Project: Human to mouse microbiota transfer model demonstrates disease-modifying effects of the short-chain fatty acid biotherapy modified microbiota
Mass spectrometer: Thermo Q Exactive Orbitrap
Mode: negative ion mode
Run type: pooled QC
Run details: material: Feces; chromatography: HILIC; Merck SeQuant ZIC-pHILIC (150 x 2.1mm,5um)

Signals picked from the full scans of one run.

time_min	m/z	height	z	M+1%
3.07	769.5007	5.8e6	1	46
3.07	808.5114	5.7e6	1	59
3.07	760.5123	4.9e6	1	64
3.07	784.5118	4.9e6	1	48
3.07	797.5307	3.9e6	1	42
3.07	863.5634	3.8e6	1	49
3.07	392.7602	1.7e6	2	52
3.07	759.5116	1.4e6	-	-
3.07	666.0586	1.3e6	1	42
3.07	90.0610	1.2e6	-	-
3.07	885.5471	1.1e6	1	54
3.07	833.5156	1.0e6	-	-
3.07	911.5631	8.9e5	1	41
3.07	87.6183	7.9e5	-	-
3.07	87.3943	7.6e5	-	-
3.07	85.7263	6.8e5	-	-
3.07	90.1724	5.8e5	-	-
3.07	92.7277	5.5e5	-	-
3.07	857.5149	4.5e5	1	87
3.07	985.7434	4.1e5	1	62
3.09	861.5476	2.3e6	1	53
3.09	758.4977	1.3e6	-	-
3.09	417.7676	1.0e6	-	-
3.09	403.7521	9.8e5	2	46
3.09	379.7520	7.7e5	2	49
3.10	782.4962	2.4e6	1	51
3.10	416.7599	1.3e6	-	-
3.10	733.5007	7.8e5	-	-
3.10	883.5321	5.7e5	-	-
3.10	780.4804	4.9e5	1	69
3.12	859.5318	9.2e5	1	57
3.12	391.7524	6.6e5	2	52
3.12	489.2750	5.0e5	-	-
3.12	473.2818	4.1e5	-	-
3.13	671.4647	5.7e5	1	54
3.13	697.4789	4.9e5	-	-
3.13	723.4988	4.7e5	-	-
3.16	659.4873	6.6e5	1	48
3.18	699.4934	8.3e5	1	51
3.18	701.5075	6.3e5	-	-
